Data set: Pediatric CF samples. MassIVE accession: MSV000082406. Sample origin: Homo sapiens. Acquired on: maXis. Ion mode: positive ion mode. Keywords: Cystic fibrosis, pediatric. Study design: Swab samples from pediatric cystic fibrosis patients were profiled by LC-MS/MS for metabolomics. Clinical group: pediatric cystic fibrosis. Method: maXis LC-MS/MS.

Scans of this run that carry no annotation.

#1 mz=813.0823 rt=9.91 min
{99.080, 15}
{117.092, 39}
{157.122, 46}
{175.133, 100}
{176.133, 14}
{184.073, 29}
{215.144, 15}
{215.168, 17}
{224.171, 20}
{233.176, 65}
{235.165, 16}
{273.197, 20}
{283.260, 18}
{291.215, 34}
{309.226, 14}
{331.206, 16}
{337.104, 16}
{349.250, 19}
{360.746, 18}
{389.247, 15}
{407.301, 22}
{409.072, 19}
{425.319, 15}
{447.294, 21}
{503.334, 18}
{563.384, 32}
{564.377, 19}
{621.418, 15}
{737.501, 19}
{809.573, 29}
{809.685, 22}
{810.592, 48}
{810.688, 37}
{811.109, 17}
{811.575, 34}
{813.084, 26}

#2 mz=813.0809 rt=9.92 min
{99.082, 28}
{117.091, 92}
{157.122, 57}
{175.132, 93}
{177.121, 18}
{184.071, 21}
{186.123, 48}
{215.143, 30}
{233.175, 100}
{244.167, 30}
{273.186, 46}
{283.262, 31}
{291.216, 49}
{331.220, 26}
{349.262, 24}
{365.135, 24}
{389.257, 19}
{407.301, 27}
{409.077, 38}
{423.318, 21}
{425.307, 30}
{427.156, 23}
{442.327, 19}
{447.292, 34}
{448.293, 27}
{505.336, 53}
{506.333, 20}
{563.370, 30}
{595.270, 18}
{621.415, 42}
{622.423, 19}
{809.631, 19}
{809.696, 37}
{810.598, 33}
{811.568, 23}
{813.089, 44}

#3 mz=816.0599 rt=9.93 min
{99.080, 11}
{157.120, 16}
{159.139, 13}
{175.134, 23}
{186.124, 31}
{215.145, 13}
{215.161, 11}
{233.172, 17}
{244.163, 10}
{291.211, 19}
{331.217, 17}
{353.015, 10}
{389.250, 13}
{409.071, 28}
{410.078, 12}
{427.169, 11}
{445.268, 13}
{447.295, 19}
{465.135, 22}
{476.341, 10}
{503.334, 24}
{505.341, 14}
{539.213, 35}
{540.217, 11}
{563.377, 21}
{595.276, 40}
{621.414, 24}
{622.403, 14}
{669.355, 16}
{679.462, 20}
{725.409, 17}
{737.507, 11}
{796.565, 10}
{813.072, 34}
{813.586, 72}
{816.056, 100}

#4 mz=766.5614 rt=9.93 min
{87.046, 11}
{117.089, 11}
{141.097, 7}
{151.113, 8}
{157.119, 11}
{175.134, 34}
{203.122, 17}
{215.165, 12}
{233.174, 19}
{283.262, 30}
{284.264, 8}
{287.190, 8}
{291.219, 9}
{313.727, 8}
{319.212, 15}
{320.242, 8}
{337.085, 10}
{343.250, 8}
{365.133, 100}
{366.146, 11}
{380.753, 9}
{435.292, 9}
{448.287, 8}
{449.149, 9}
{463.347, 12}
{465.324, 8}
{600.442, 11}
{621.432, 8}
{679.457, 8}
{763.479, 25}
{763.572, 15}
{763.641, 8}
{764.483, 18}
{764.562, 15}
{764.659, 17}
{766.557, 23}

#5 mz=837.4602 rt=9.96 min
{120.959, 5}
{133.082, 5}
{149.057, 9}
{153.086, 5}
{177.114, 8}
{180.110, 10}
{205.159, 5}
{206.138, 6}
{251.157, 5}
{253.217, 5}
{290.870, 5}
{295.225, 10}
{297.203, 5}
{309.276, 31}
{310.259, 5}
{310.285, 13}
{311.289, 9}
{321.019, 5}
{336.302, 5}
{337.107, 7}
{353.294, 6}
{370.010, 6}
{424.292, 5}
{532.338, 5}
{636.373, 6}
{735.392, 8}
{749.488, 5}
{793.529, 5}
{833.642, 6}
{834.562, 6}
{834.640, 6}
{834.709, 15}
{835.440, 6}
{835.593, 12}
{835.720, 7}
{837.463, 100}

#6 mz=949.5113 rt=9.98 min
{123.122, 5}
{147.112, 6}
{192.110, 5}
{209.127, 7}
{215.087, 5}
{235.168, 5}
{263.127, 5}
{297.030, 5}
{297.272, 5}
{337.120, 5}
{352.074, 5}
{354.804, 6}
{365.158, 5}
{367.210, 4}
{405.218, 6}
{407.358, 5}
{424.353, 5}
{446.333, 5}
{448.212, 5}
{459.217, 5}
{469.090, 5}
{525.103, 5}
{533.378, 13}
{535.384, 7}
{605.444, 5}
{611.364, 4}
{624.559, 6}
{754.525, 4}
{828.514, 5}
{854.453, 5}
{945.709, 8}
{946.534, 5}
{946.789, 8}
{947.614, 8}
{947.724, 13}
{949.511, 100}

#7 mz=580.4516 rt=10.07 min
{80.947, 7}
{109.103, 7}
{113.060, 7}
{133.084, 7}
{133.106, 6}
{135.080, 8}
{136.074, 8}
{164.921, 5}
{195.102, 6}
{199.002, 6}
{216.990, 5}
{232.138, 5}
{235.135, 8}
{253.291, 6}
{255.224, 6}
{261.216, 7}
{267.153, 6}
{269.152, 6}
{271.128, 6}
{287.282, 5}
{295.207, 16}
{337.099, 5}
{338.096, 5}
{349.196, 8}
{384.285, 6}
{443.349, 6}
{453.318, 8}
{455.345, 9}
{534.350, 7}
{565.422, 7}
{577.398, 18}
{578.368, 5}
{578.436, 28}
{578.499, 5}
{578.835, 5}
{580.453, 100}

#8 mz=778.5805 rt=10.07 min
{115.077, 33}
{117.091, 100}
{157.122, 34}
{159.136, 20}
{175.133, 100}
{176.133, 19}
{185.078, 27}
{186.123, 27}
{233.172, 80}
{244.169, 22}
{255.155, 19}
{273.207, 18}
{291.215, 37}
{298.240, 20}
{323.251, 17}
{328.750, 20}
{337.104, 70}
{338.105, 35}
{365.133, 74}
{380.754, 19}
{386.795, 17}
{407.299, 35}
{447.290, 44}
{466.382, 24}
{494.341, 23}
{505.342, 25}
{506.339, 18}
{621.415, 31}
{680.466, 17}
{737.523, 18}
{738.501, 20}
{775.448, 43}
{775.542, 36}
{775.599, 23}
{776.504, 23}
{776.603, 24}

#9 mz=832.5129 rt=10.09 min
{279.090, 13}
{309.279, 100}
{310.283, 8}
{315.288, 8}
{323.008, 8}
{335.138, 11}
{341.012, 15}
{351.071, 12}
{354.164, 9}
{365.129, 8}
{367.031, 14}
{379.060, 11}
{381.156, 8}
{409.223, 10}
{423.095, 11}
{435.197, 10}
{436.206, 13}
{481.207, 30}
{509.276, 8}
{510.281, 7}
{519.399, 9}
{520.401, 8}
{537.268, 67}
{538.269, 27}
{549.421, 8}
{565.260, 8}
{584.278, 8}
{637.347, 8}
{639.334, 53}
{640.340, 21}
{641.344, 8}
{714.422, 8}
{781.383, 8}
{829.587, 8}
{829.626, 13}
{830.641, 9}

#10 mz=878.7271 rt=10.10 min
{111.120, 5}
{117.090, 9}
{133.084, 5}
{135.121, 4}
{150.974, 5}
{175.136, 4}
{183.212, 4}
{269.224, 5}
{272.181, 4}
{275.199, 5}
{291.225, 5}
{293.218, 4}
{297.020, 4}
{309.279, 100}
{310.280, 19}
{370.357, 5}
{371.745, 4}
{432.060, 4}
{451.354, 83}
{452.274, 4}
{452.364, 45}
{469.305, 4}
{469.363, 58}
{470.367, 20}
{485.101, 4}
{533.370, 12}
{535.387, 7}
{536.380, 5}
{562.394, 4}
{563.401, 4}
{808.581, 5}
{856.584, 4}
{875.705, 4}
{876.483, 4}
{876.598, 6}
{878.740, 15}

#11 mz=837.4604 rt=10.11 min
{121.105, 1}
{130.146, 1}
{171.106, 1}
{175.133, 2}
{177.113, 2}
{211.981, 1}
{309.277, 20}
{310.281, 4}
{311.296, 3}
{353.308, 1}
{356.321, 1}
{377.057, 1}
{409.220, 1}
{411.362, 1}
{414.128, 1}
{516.371, 1}
{523.382, 1}
{538.272, 1}
{558.427, 1}
{640.342, 2}
{707.320, 1}
{781.403, 4}
{782.411, 2}
{783.407, 1}
{800.674, 1}
{833.619, 1}
{833.709, 2}
{834.474, 4}
{834.589, 3}
{834.628, 3}
{834.700, 3}
{835.484, 27}
{835.589, 3}
{835.629, 4}
{835.740, 2}
{837.458, 100}

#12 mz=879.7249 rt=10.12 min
{90.062, 2}
{109.099, 2}
{117.089, 2}
{141.089, 2}
{155.091, 3}
{185.106, 2}
{187.151, 2}
{207.216, 2}
{227.237, 2}
{267.113, 2}
{271.262, 4}
{309.278, 34}
{310.288, 5}
{311.276, 2}
{337.229, 2}
{418.783, 2}
{438.174, 2}
{451.353, 100}
{451.491, 2}
{452.359, 30}
{453.359, 2}
{469.363, 47}
{470.363, 15}
{471.296, 4}
{472.380, 3}
{516.316, 2}
{540.404, 2}
{547.271, 2}
{598.423, 3}
{795.549, 2}
{808.583, 2}
{809.588, 4}
{876.622, 2}
{877.587, 4}
{877.660, 3}
